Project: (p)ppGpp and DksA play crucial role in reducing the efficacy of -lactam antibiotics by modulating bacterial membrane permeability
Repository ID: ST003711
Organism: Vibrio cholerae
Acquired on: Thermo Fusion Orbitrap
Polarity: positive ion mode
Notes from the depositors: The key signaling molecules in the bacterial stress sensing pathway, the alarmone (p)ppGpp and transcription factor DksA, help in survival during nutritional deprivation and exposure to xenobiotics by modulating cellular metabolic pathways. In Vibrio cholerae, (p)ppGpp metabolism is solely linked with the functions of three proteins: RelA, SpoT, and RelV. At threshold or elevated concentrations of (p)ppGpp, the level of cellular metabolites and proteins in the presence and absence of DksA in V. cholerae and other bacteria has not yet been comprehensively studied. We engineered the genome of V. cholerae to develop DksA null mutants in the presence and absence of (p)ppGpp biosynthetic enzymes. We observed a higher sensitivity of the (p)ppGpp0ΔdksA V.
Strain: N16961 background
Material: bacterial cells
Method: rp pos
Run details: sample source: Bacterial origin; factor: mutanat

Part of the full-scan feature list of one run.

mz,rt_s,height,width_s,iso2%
264.1079,84,8.3e3,11,-
365.0625,84,6.7e3,27,-
150.0550,84,6.2e3,11,-
236.0766,84,4.8e3,9,-
103.0391,84,4.1e3,16,-
131.0340,86,2.5e4,11,-
220.0816,86,1.8e4,14,-
85.0286,86,1.1e4,16,-
232.9970,86,8.0e3,7,-
366.0698,86,7.5e3,12,-
223.1603,86,6.4e3,35,-
448.0178,86,6.1e3,12,-
217.1071,86,5.8e3,90,-
408.0296,86,5.4e3,12,-
193.0084,86,5.4e3,7,-
235.1541,86,4.4e3,11,-
142.1672,86,3.9e3,21,-
203.1431,86,3.7e3,28,-
225.1487,86,3.7e3,41,-
280.0968,86,3.2e3,21,-
702.0922,88,6.0e3,21,-
218.2196,88,4.7e3,37,-
189.0005,88,3.7e3,18,-
221.0845,89,8.1e3,30,-
449.1216,89,4.5e3,32,-
118.0945,89,4.5e3,12,-
83.0493,89,4.2e3,11,-
130.1308,89,4.1e3,12,-
173.0803,89,3.2e3,27,-
124.0524,91,1.7e4,9,-
397.3063,91,7.8e3,7,-
110.1046,91,6.3e3,324,-
373.0806,91,5.4e3,32,-
179.1066,91,5.2e3,19,-
175.1329,91,5.1e3,110,-
165.1274,91,3.9e3,16,-
405.1244,91,3.2e3,14,-
256.1601,91,3.0e3,32,-
257.2111,91,2.8e3,18,-
99.0442,93,8.9e3,250,-
298.0861,93,8.6e3,122,-
183.1015,93,7.7e3,12,-
237.1846,93,5.5e3,43,-
172.1413,93,3.7e3,21,-
589.0444,93,3.3e3,23,-
128.1071,93,3.0e3,11,-
205.1183,95,1.5e4,12,-
187.0601,95,8.6e3,9,-
261.0371,95,7.2e3,7,-
230.9901,95,5.2e3,7,-
164.9845,95,3.5e3,12,-
239.1490,95,3.4e3,23,-
255.1955,95,3.0e3,16,-
210.0608,97,2.8e4,11,-
129.0183,97,1.8e4,12,-
276.9868,97,1.4e4,11,-
130.9652,97,1.4e4,27,-
240.1077,97,1.3e4,11,-
236.9982,97,1.3e4,11,-
205.0707,97,1.2e4,11,-
171.1744,97,1.1e4,166,-
175.0238,97,9.9e3,12,-
331.2844,97,9.5e3,25,-
171.1016,97,7.2e3,83,-
193.0342,97,7.2e3,14,-
139.0026,97,5.5e3,9,-
291.9513,97,5.4e3,9,-
248.9918,97,5.2e3,7,-
136.1050,97,5.0e3,186,-
428.3818,97,4.9e3,12,-
86.0602,97,3.1e3,19,-
195.1011,97,3.0e3,14,-
259.0939,98,1.4e4,7,-
147.0288,98,1.1e4,11,-
217.1678,98,8.7e3,18,-
157.0132,98,7.1e3,9,-
173.1536,98,6.9e3,188,-
262.9979,98,5.7e3,11,-
118.0500,98,4.4e3,18,-
153.0547,98,3.9e3,11,-
155.1342,98,3.1e3,19,-
247.1289,100,1.5e4,12,-
151.0754,100,1.3e4,186,-
255.2683,100,1.1e4,181,-
234.0973,100,8.1e3,62,-
193.1215,100,5.3e3,35,-
166.9864,100,4.6e3,35,-
187.0965,100,4.1e3,44,-
100.1122,100,4.1e3,34,-
241.1798,100,4.0e3,85,-
107.0009,100,3.8e3,21,-
179.1062,100,3.8e3,16,-
205.1223,100,3.5e3,48,-
275.1350,102,9.9e3,16,-
243.2319,102,5.5e3,140,-
245.0769,102,5.3e3,12,-
351.0549,102,4.7e3,7,-
250.1300,102,4.1e3,9,-
175.0017,104,2.9e4,11,-
138.0429,104,1.9e4,11,-
